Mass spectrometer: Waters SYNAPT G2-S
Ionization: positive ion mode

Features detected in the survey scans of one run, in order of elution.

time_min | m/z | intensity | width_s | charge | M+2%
2.86 | 295.151 | 3.1e2 | 81 | - | -
2.86 | 251.163 | 3.1e2 | 69 | - | -
2.98 | 237.111 | 2.9e2 | 43 | - | -
2.98 | 293.143 | 2.9e2 | 23 | - | -
3.06 | 469.169 | 3.3e2 | 28 | - | -
3.06 | 263.126 | 2.8e2 | 41 | - | -
3.06 | 219.100 | 2.0e2 | 49 | - | -
3.11 | 345.154 | 3.8e2 | 25 | - | -
3.11 | 100.510 | 3.7e2 | 43 | - | -
3.11 | 247.096 | 3.2e2 | 36 | - | -
3.11 | 124.086 | 3.0e2 | 16 | - | -
3.11 | 155.106 | 3.0e2 | 40 | - | -
3.11 | 102.013 | 2.7e2 | 76 | - | -
3.11 | 275.089 | 2.2e2 | 36 | - | -
3.19 | 233.152 | 2.7e2 | 28 | - | -
3.33 | 157.083 | 3.6e2 | 72 | - | -
3.33 | 145.930 | 2.3e2 | 76 | - | -
3.39 | 123.117 | 3.3e2 | 64 | - | -
3.39 | 291.120 | 3.0e2 | 36 | - | -
3.39 | 207.065 | 2.1e2 | 31 | - | -
3.44 | 288.125 | 3.8e2 | 40 | - | -
3.52 | 236.938 | 3.3e2 | 79 | - | -
3.52 | 279.121 | 3.2e2 | 33 | - | -
3.52 | 123.044 | 3.0e2 | 31 | - | -
3.52 | 428.159 | 2.5e2 | 40 | - | -
3.52 | 233.080 | 2.4e2 | 15 | - | -
3.52 | 279.093 | 1.9e2 | 21 | - | -
3.66 | 313.072 | 3.1e2 | 39 | - | -
3.71 | 223.132 | 3.8e2 | 28 | - | -
3.71 | 159.957 | 3.8e2 | 76 | - | -
3.71 | 505.127 | 3.2e2 | 15 | - | -
3.79 | 165.127 | 2.4e2 | 20 | - | -
3.79 | 289.105 | 2.1e2 | 20 | - | -
3.79 | 151.923 | 1.8e2 | 33 | - | -
3.79 | 389.816 | 1.4e2 | 36 | - | -
3.85 | 219.104 | 3.1e2 | 33 | - | -
3.85 | 112.956 | 2.6e2 | 61 | - | -
3.85 | 139.112 | 2.3e2 | 20 | - | -
3.99 | 153.091 | 2.5e2 | 33 | - | -
3.99 | 279.091 | 2.5e2 | 28 | - | -
3.99 | 223.093 | 1.9e2 | 36 | - | -
4.04 | 469.200 | 3.8e2 | 16 | - | -
4.04 | 217.104 | 3.5e2 | 84 | - | -
4.04 | 130.966 | 3.1e2 | 35 | - | -
4.04 | 138.990 | 1.6e2 | 35 | - | -
4.04 | 192.948 | 1.5e2 | 44 | - | -
4.12 | 161.094 | 2.8e2 | 48 | - | -
4.12 | 268.911 | 1.5e2 | 21 | - | -
4.18 | 229.142 | 3.6e2 | 31 | - | -
4.18 | 217.124 | 2.4e2 | 31 | - | -
4.18 | 247.095 | 2.3e2 | 15 | - | -
4.18 | 235.132 | 1.9e2 | 20 | - | -
4.18 | 233.153 | 1.9e2 | 35 | - | -
4.18 | 141.091 | 1.4e2 | 28 | - | -
4.26 | 237.222 | 1.9e2 | 31 | - | -
4.26 | 122.028 | 1.7e2 | 24 | - | -
4.31 | 413.142 | 2.3e2 | 28 | - | -
4.37 | 115.054 | 3.7e2 | 36 | - | -
4.78 | 232.984 | 2.0e2 | 82 | - | -
4.78 | 102.013 | 1.9e2 | 53 | - | -
4.78 | 291.156 | 1.8e2 | 23 | - | -
4.84 | 221.117 | 2.7e2 | 61 | - | -
4.84 | 112.956 | 2.6e2 | 58 | - | -
4.84 | 100.510 | 2.1e2 | 41 | - | -
4.84 | 179.106 | 1.7e2 | 24 | - | -
4.84 | 208.943 | 1.5e2 | 43 | - | -
4.91 | 143.958 | 3.0e2 | 38 | - | -
4.91 | 116.976 | 2.7e2 | 58 | - | -
4.91 | 233.154 | 2.4e2 | 34 | - | -
4.91 | 175.112 | 2.4e2 | 16 | - | -
4.91 | 100.076 | 2.2e2 | 20 | - | -
4.91 | 148.076 | 1.9e2 | 35 | - | -
4.91 | 259.093 | 1.2e2 | 43 | - | -
4.97 | 121.101 | 3.1e2 | 16 | - | -
4.97 | 149.096 | 3.0e2 | 23 | - | -
4.97 | 219.137 | 3.0e2 | 28 | - | -
4.97 | 110.060 | 1.7e2 | 61 | - | -
5.05 | 191.106 | 3.8e2 | 54 | - | -
5.05 | 194.117 | 3.4e2 | 39 | - | -
5.05 | 223.909 | 3.4e2 | 31 | - | -
5.05 | 151.112 | 2.6e2 | 35 | - | -
5.05 | 137.096 | 2.6e2 | 61 | - | -
5.05 | 201.956 | 2.2e2 | 46 | - | -
5.05 | 175.149 | 2.2e2 | 51 | - | -
5.05 | 190.933 | 2.1e2 | 58 | - | -
5.11 | 199.021 | 3.5e2 | 27 | - | -
5.11 | 151.922 | 2.6e2 | 61 | - | -
5.11 | 181.932 | 2.0e2 | 46 | - | -
5.11 | 140.070 | 1.9e2 | 38 | - | -
5.11 | 453.175 | 1.7e2 | 31 | - | -
5.11 | 209.937 | 1.6e2 | 46 | - | -
5.11 | 123.117 | 1.5e2 | 35 | - | -
5.11 | 124.038 | 1.2e2 | 31 | - | -
5.18 | 118.065 | 2.9e2 | 58 | - | -
5.18 | 187.125 | 2.8e2 | 61 | - | -
5.18 | 218.928 | 2.8e2 | 38 | - | -
5.18 | 137.963 | 1.7e2 | 27 | - | -
5.24 | 157.084 | 1.9e2 | 46 | - | -
5.24 | 174.126 | 1.8e2 | 53 | - | -
5.24 | 427.155 | 1.3e2 | 38 | - | -
5.29 | 192.923 | 2.4e2 | 22 | - | -
5.29 | 138.987 | 2.4e2 | 38 | - | -
5.29 | 127.973 | 1.3e2 | 31 | - | -
5.36 | 149.059 | 2.8e2 | 35 | - | -
5.36 | 407.130 | 2.7e2 | 30 | - | -
5.36 | 103.956 | 2.5e2 | 58 | - | -
5.36 | 193.130 | 2.1e2 | 50 | - | -
5.41 | 189.052 | 2.2e2 | 42 | - | -
5.41 | 137.060 | 2.2e2 | 27 | - | -
5.41 | 175.111 | 1.9e2 | 27 | - | -
5.41 | 144.982 | 1.8e2 | 46 | - | -
5.41 | 130.007 | 1.8e2 | 46 | - | -
5.49 | 229.155 | 2.6e2 | 46 | - | -
5.49 | 107.049 | 2.4e2 | 27 | - | -
5.49 | 223.205 | 1.4e2 | 30 | - | -
5.55 | 159.956 | 3.6e2 | 30 | - | -
5.55 | 105.070 | 3.6e2 | 16 | - | -
5.55 | 237.147 | 2.9e2 | 46 | - | -
5.55 | 455.186 | 2.8e2 | 19 | - | -
5.55 | 138.054 | 2.6e2 | 54 | - | -
5.55 | 139.963 | 1.6e2 | 58 | - | -
5.61 | 199.180 | 2.9e2 | 61 | - | -
5.61 | 389.814 | 2.7e2 | 43 | - | -
5.68 | 147.117 | 2.5e2 | 61 | - | -
5.68 | 133.100 | 2.1e2 | 33 | - | -
5.68 | 149.132 | 2.0e2 | 33 | - | -
5.74 | 179.065 | 3.3e2 | 25 | - | -
5.96 | 149.095 | 3.0e2 | 36 | - | -
6.29 | 185.058 | 3.5e2 | 20 | - | -
6.29 | 152.002 | 3.3e2 | 23 | - | -
6.29 | 140.961 | 2.9e2 | 69 | - | -
6.43 | 435.023 | 3.8e2 | 20 | - | -
6.43 | 114.926 | 3.7e2 | 23 | - | -
6.43 | 286.987 | 3.6e2 | 15 | - | -
6.43 | 215.019 | 1.9e2 | 33 | - | -
6.63 | 137.097 | 3.4e2 | 28 | - | -
6.63 | 158.962 | 2.7e2 | 41 | - | -
6.68 | 289.215 | 3.3e2 | 28 | - | -
6.68 | 239.163 | 2.7e2 | 16 | - | -
6.76 | 221.117 | 3.5e2 | 33 | - | -
6.76 | 130.050 | 3.5e2 | 44 | - | -
6.76 | 114.066 | 3.1e2 | 86 | - | -
6.82 | 114.971 | 3.5e2 | 41 | - | -
6.82 | 215.123 | 2.7e2 | 57 | - | -
6.90 | 317.209 | 3.7e2 | 16 | - | -
6.90 | 177.163 | 3.4e2 | 20 | - | -
6.90 | 251.200 | 3.2e2 | 32 | - | -
6.90 | 174.127 | 2.7e2 | 28 | - | -
6.90 | 229.158 | 2.2e2 | 32 | - | -
6.96 | 365.194 | 3.6e2 | 23 | - | -
6.96 | 157.101 | 2.7e2 | 44 | - | -
7.01 | 209.190 | 2.1e2 | 23 | - | -
7.01 | 335.219 | 1.6e2 | 24 | - | -
7.09 | 149.023 | 3.6e2 | 20 | - | -
7.09 | 101.965 | 3.2e2 | 28 | - | -
7.09 | 134.061 | 3.0e2 | 78 | - | -
7.09 | 287.102 | 1.8e2 | 31 | - | -
7.15 | 125.095 | 2.0e2 | 31 | - | -
7.15 | 291.158 | 1.5e2 | 23 | - | -
7.23 | 140.069 | 2.4e2 | 35 | - | -
7.23 | 193.131 | 2.0e2 | 45 | - | -
7.23 | 116.975 | 1.6e2 | 23 | - | -
7.23 | 247.130 | 1.3e2 | 36 | - | -
7.29 | 237.221 | 1.6e2 | 34 | - | -
7.29 | 201.955 | 1.5e2 | 29 | - | -
7.42 | 123.055 | 2.1e2 | 44 | - | -
7.48 | 247.166 | 1.3e2 | 57 | - | -
7.56 | 187.124 | 1.8e2 | 38 | - | -
7.56 | 114.090 | 1.1e2 | 20 | - | -
7.60 | 107.061 | 1.7e2 | 14 | - | -
7.60 | 142.965 | 1.6e2 | 22 | - | -
7.60 | 235.129 | 1.5e2 | 17 | - | -
7.60 | 124.956 | 1.2e2 | 22 | - | -
7.60 | 172.132 | 9.9e1 | 17 | - | -
7.63 | 129.052 | 1.7e2 | 68 | - | -
7.63 | 149.096 | 1.5e2 | 27 | - | -
7.63 | 135.970 | 1.4e2 | 33 | - | -
7.63 | 132.054 | 1.2e2 | 23 | - | -
7.71 | 157.083 | 3.4e2 | 17 | - | -
7.71 | 213.109 | 2.6e2 | 30 | - | -
7.71 | 243.884 | 1.4e2 | 97 | - | -
7.71 | 136.048 | 1.0e2 | 22 | - | -
7.75 | 293.173 | 2.1e2 | 25 | - | -
7.75 | 110.060 | 2.0e2 | 73 | - | -
7.75 | 143.054 | 1.9e2 | 44 | - | -
7.75 | 116.972 | 1.8e2 | 22 | - | -
7.75 | 137.964 | 1.4e2 | 57 | - | -
7.80 | 215.126 | 3.0e2 | 41 | - | -
7.80 | 112.967 | 1.9e2 | 93 | - | -
7.84 | 201.073 | 2.2e2 | 74 | - | -
7.84 | 165.990 | 1.8e2 | 30 | - | -
7.84 | 207.098 | 1.2e2 | 27 | - | -
7.84 | 128.106 | 1.1e2 | 10 | - | -
7.84 | 109.064 | 9.9e1 | 18 | - | -
7.87 | 109.075 | 1.6e2 | 50 | - | -
7.87 | 158.097 | 1.3e2 | 28 | - | -
7.87 | 100.077 | 1.2e2 | 33 | - | -
7.87 | 143.071 | 1.0e2 | 22 | - | -
7.92 | 133.075 | 1.3e2 | 28 | - | -
7.92 | 122.095 | 1.2e2 | 15 | - | -
8.00 | 349.035 | 1.7e2 | 30 | - | -
8.00 | 175.091 | 1.2e2 | 18 | - | -
8.06 | 143.981 | 2.7e2 | 70 | - | -
8.06 | 253.141 | 2.6e2 | 30 | - | -
8.06 | 182.961 | 9.7e1 | 25 | - | -
8.10 | 140.995 | 3.5e2 | 32 | - | -
8.10 | 279.231 | 3.0e2 | 12 | - | -
8.10 | 259.165 | 2.9e2 | 29 | - | -
8.10 | 138.980 | 1.8e2 | 82 | - | -
8.10 | 165.993 | 1.7e2 | 15 | - | -
8.10 | 277.179 | 9.7e1 | 20 | - | -
8.18 | 101.958 | 2.2e2 | 32 | - | -
8.18 | 142.990 | 1.9e2 | 30 | - | -
8.18 | 103.074 | 1.8e2 | 12 | - | -
8.18 | 125.107 | 1.7e2 | 63 | - | -
8.18 | 149.082 | 1.6e2 | 36 | - | -
8.18 | 249.185 | 1.5e2 | 40 | - | -
8.18 | 109.101 | 1.5e2 | 14 | - | -
8.22 | 199.180 | 3.2e2 | 39 | - | -
8.22 | 133.975 | 3.0e2 | 63 | - | -
8.22 | 436.342 | 2.7e2 | 39 | - | -
8.22 | 226.950 | 1.6e2 | 14 | - | -
8.22 | 126.077 | 1.5e2 | 39 | - | -
8.22 | 140.984 | 1.1e2 | 20 | - | -
8.25 | 135.970 | 2.0e2 | 63 | - | -
8.25 | 230.142 | 1.9e2 | 15 | - | -
8.25 | 109.970 | 1.3e2 | 25 | - | -
8.26 | 235.168 | 2.0e2 | 25 | - | -
8.26 | 233.077 | 1.2e2 | 31 | - | -
8.26 | 230.245 | 1.1e2 | 15 | - | -
8.34 | 187.125 | 2.9e2 | 23 | - | -
8.34 | 152.022 | 1.2e2 | 22 | - | -
8.37 | 194.116 | 3.3e2 | 13 | - | -
8.37 | 107.060 | 2.4e2 | 43 | - | -
8.37 | 219.137 | 1.9e2 | 40 | - | -
8.52 | 263.198 | 2.2e2 | 20 | - | -
8.60 | 126.960 | 3.0e2 | 66 | - | -
8.60 | 354.282 | 2.0e2 | 15 | - | -
8.65 | 101.011 | 3.2e2 | 46 | - | -
8.65 | 108.069 | 2.7e2 | 55 | - | -
8.65 | 140.069 | 2.5e2 | 76 | - | -
8.65 | 165.991 | 1.9e2 | 31 | - | -
8.65 | 213.145 | 1.4e2 | 40 | - | -
8.65 | 116.973 | 1.3e2 | 32 | - | -
8.71 | 279.191 | 2.3e2 | 24 | - | -
8.71 | 143.982 | 1.8e2 | 15 | - | -
8.71 | 177.115 | 1.4e2 | 28 | - | -
8.71 | 101.965 | 1.2e2 | 28 | - | -
8.79 | 134.067 | 1.9e2 | 43 | - | -
8.79 | 261.131 | 1.2e2 | 38 | - | -
8.84 | 277.214 | 3.0e2 | 20 | - | -
8.84 | 102.955 | 3.0e2 | 60 | - | -
8.84 | 101.509 | 2.5e2 | 27 | - | -
8.84 | 226.951 | 1.2e2 | 35 | - | -
8.92 | 100.013 | 3.8e2 | 42 | - | -
8.92 | 349.034 | 1.4e2 | 65 | - | -
8.98 | 283.222 | 2.7e2 | 15 | - | -
8.98 | 185.114 | 2.4e2 | 38 | - | -
8.98 | 152.022 | 1.9e2 | 50 | - | -
9.06 | 283.226 | 2.8e2 | 29 | - | -
9.06 | 227.127 | 2.4e2 | 40 | - | -
9.06 | 126.961 | 1.9e2 | 48 | - | -
9.06 | 291.228 | 1.5e2 | 16 | - | -
9.06 | 125.107 | 1.2e2 | 43 | - | -
9.06 | 329.187 | 1.2e2 | 20 | - | -
9.06 | 121.039 | 9.1e1 | 26 | - | -
9.15 | 337.103 | 1.7e2 | 25 | - | -
9.18 | 245.078 | 1.5e2 | 34 | - | -
9.24 | 166.084 | 2.4e2 | 89 | - | -
9.24 | 221.116 | 1.8e2 | 17 | - | -
9.24 | 243.124 | 1.1e2 | 17 | - | -
9.28 | 261.110 | 1.8e2 | 56 | - | -
9.28 | 443.331 | 1.7e2 | 27 | - | -
9.28 | 156.042 | 1.7e2 | 21 | - | -
9.28 | 195.088 | 1.4e2 | 17 | - | -
9.28 | 245.104 | 1.3e2 | 26 | - | -
9.31 | 399.306 | 2.1e2 | 30 | - | -
9.31 | 236.168 | 1.9e2 | 58 | - | -
9.33 | 313.079 | 2.6e2 | 32 | - | -
9.33 | 135.079 | 2.2e2 | 49 | - | -
9.33 | 343.294 | 1.6e2 | 61 | - | -
9.41 | 213.112 | 1.6e2 | 55 | - | -
9.41 | 103.075 | 1.5e2 | 38 | - | -
9.47 | 219.137 | 3.0e2 | 33 | - | -
9.55 | 151.096 | 2.8e2 | 34 | - | -
9.55 | 111.081 | 1.7e2 | 32 | - | -
9.55 | 137.071 | 1.6e2 | 36 | - | -
9.60 | 118.064 | 2.4e2 | 39 | - | -
9.60 | 427.303 | 1.5e2 | 28 | - | -
9.60 | 111.092 | 1.0e2 | 36 | - | -
9.68 | 174.127 | 3.3e2 | 45 | - | -
9.68 | 245.077 | 2.0e2 | 23 | - | -
9.68 | 326.379 | 1.3e2 | 41 | - | -
9.74 | 184.889 | 3.2e2 | 37 | - | -
9.74 | 237.185 | 1.6e2 | 30 | - | -
9.74 | 108.081 | 1.1e2 | 48 | - | -
9.74 | 247.166 | 1.1e2 | 32 | - | -
9.74 | 114.091 | 1.0e2 | 38 | - | -
9.78 | 251.236 | 2.6e2 | 36 | - | -
9.78 | 297.240 | 2.2e2 | 28 | - | -
9.78 | 153.090 | 1.7e2 | 52 | - | -
9.78 | 349.037 | 1.4e2 | 38 | - | -
9.78 | 247.131 | 1.4e2 | 41 | - | -
9.78 | 299.161 | 8.8e1 | 28 | - | -
9.84 | 166.087 | 1.9e2 | 23 | - | -
9.84 | 193.110 | 1.6e2 | 34 | - | -
9.84 | 226.159 | 1.6e2 | 20 | - | -
9.89 | 240.232 | 3.5e2 | 26 | - | -
9.89 | 180.097 | 2.8e2 | 67 | - | -
9.89 | 343.133 | 1.6e2 | 29 | - | -
9.89 | 104.070 | 1.2e2 | 34 | - | -
9.89 | 127.089 | 1.2e2 | 23 | - | -
9.89 | 315.175 | 1.2e2 | 16 | - | -
9.93 | 160.074 | 2.3e2 | 72 | - | -
9.93 | 124.061 | 1.8e2 | 54 | - | -
9.93 | 317.115 | 1.6e2 | 26 | - | -
9.99 | 149.081 | 3.5e2 | 52 | - | -
9.99 | 197.104 | 2.4e2 | 33 | - | -
9.99 | 200.863 | 2.3e2 | 74 | - | -
9.99 | 331.208 | 1.9e2 | 22 | - | -
9.99 | 106.004 | 1.8e2 | 31 | - | -
9.99 | 138.055 | 1.7e2 | 59 | - | -
9.99 | 132.062 | 1.2e2 | 26 | - | -
10.04 | 199.181 | 3.7e2 | 52 | - | -
10.04 | 135.078 | 3.2e2 | 10 | - | -
10.04 | 177.113 | 2.9e2 | 45 | - | -
10.04 | 180.094 | 2.2e2 | 19 | - | -
10.04 | 136.112 | 1.2e2 | 53 | - | -
10.04 | 149.059 | 8.2e1 | 21 | - | -
10.08 | 311.127 | 3.2e2 | 28 | - | -
10.08 | 159.068 | 2.0e2 | 49 | - | -
10.08 | 203.107 | 1.6e2 | 18 | - | -
10.08 | 446.880 | 1.6e2 | 36 | - | -
10.08 | 147.079 | 1.0e2 | 18 | - | -
10.10 | 313.085 | 2.6e2 | 19 | - | -
10.10 | 110.009 | 2.1e2 | 66 | - | -
10.10 | 137.987 | 1.9e2 | 34 | - | -
10.10 | 337.103 | 1.8e2 | 20 | - | -
10.10 | 327.101 | 1.7e2 | 11 | - | -
10.10 | 610.180 | 1.6e2 | 19 | - | -
10.10 | 136.022 | 1.1e2 | 25 | - | -
10.17 | 325.272 | 2.3e2 | 19 | - | -
10.17 | 219.137 | 2.0e2 | 13 | - | -
10.17 | 230.247 | 1.8e2 | 74 | - | -
10.20 | 182.057 | 2.1e2 | 76 | - | -
10.20 | 167.093 | 2.0e2 | 25 | - | -
10.20 | 100.956 | 1.5e2 | 27 | - | -
10.22 | 179.063 | 3.1e2 | 200 | - | -
10.22 | 122.060 | 2.6e2 | 48 | - | -
10.22 | 123.091 | 2.3e2 | 57 | - | -
10.22 | 284.294 | 1.8e2 | 19 | - | -
10.22 | 130.086 | 1.6e2 | 38 | - | -
10.29 | 218.104 | 2.1e2 | 22 | - | -
10.29 | 127.039 | 1.7e2 | 20 | - | -
10.29 | 258.277 | 1.4e2 | 20 | - | -
10.29 | 126.077 | 1.3e2 | 21 | - | -
10.35 | 235.170 | 3.1e2 | 53 | - | -
10.35 | 251.237 | 2.1e2 | 21 | - | -
10.35 | 205.108 | 1.4e2 | 31 | - | -
10.35 | 265.253 | 1.4e2 | 16 | - | -
10.41 | 189.051 | 2.1e2 | 108 | - | -
10.41 | 105.033 | 2.1e2 | 103 | - | -
10.41 | 237.184 | 1.4e2 | 13 | - | -
10.41 | 252.875 | 1.4e2 | 27 | - | -
10.46 | 150.102 | 2.2e2 | 45 | - | -
10.46 | 167.101 | 1.4e2 | 20 | - | -
10.46 | 138.085 | 1.3e2 | 14 | - | -
10.46 | 163.076 | 9.8e1 | 11 | - | -
10.49 | 335.124 | 2.1e2 | 19 | - | -
10.49 | 261.129 | 1.8e2 | 14 | - | -
10.49 | 332.330 | 1.6e2 | 19 | - | -
10.51 | 436.857 | 2.1e2 | 68 | - | -
10.51 | 236.166 | 2.0e2 | 24 | - | -
10.51 | 100.076 | 1.9e2 | 72 | - | -
10.51 | 253.144 | 1.4e2 | 20 | - | -
10.53 | 135.078 | 3.2e2 | 37 | - | -
10.53 | 179.067 | 2.1e2 | 11 | - | -
10.53 | 368.872 | 1.8e2 | 23 | - | -
10.53 | 179.105 | 1.5e2 | 16 | - | -
10.53 | 130.066 | 1.1e2 | 28 | - | -
10.56 | 111.092 | 2.6e2 | 100 | - | -
10.56 | 514.873 | 2.3e2 | 102 | - | -
10.56 | 245.100 | 2.2e2 | 58 | - | -
10.56 | 118.067 | 2.1e2 | 28 | - | -
10.56 | 165.089 | 1.9e2 | 16 | - | -
10.56 | 114.074 | 1.7e2 | 24 | - | -
10.56 | 115.086 | 1.4e2 | 24 | - | -
10.64 | 430.912 | 3.7e2 | 35 | - | -
10.64 | 409.268 | 3.2e2 | 16 | - | -
10.64 | 193.107 | 3.2e2 | 16 | - | -
10.64 | 365.136 | 2.2e2 | 29 | - | -
10.68 | 108.056 | 2.4e2 | 24 | - | -
10.68 | 138.066 | 2.4e2 | 53 | - | -
10.68 | 273.094 | 2.0e2 | 58 | - | -
10.68 | 291.111 | 1.9e2 | 10 | - | -
10.68 | 137.095 | 1.3e2 | 36 | - | -
10.68 | 137.107 | 1.2e2 | 23 | - | -
10.72 | 159.066 | 3.2e2 | 18 | - | -
10.72 | 210.157 | 1.2e2 | 16 | - | -
10.77 | 200.093 | 2.2e2 | 31 | - | -
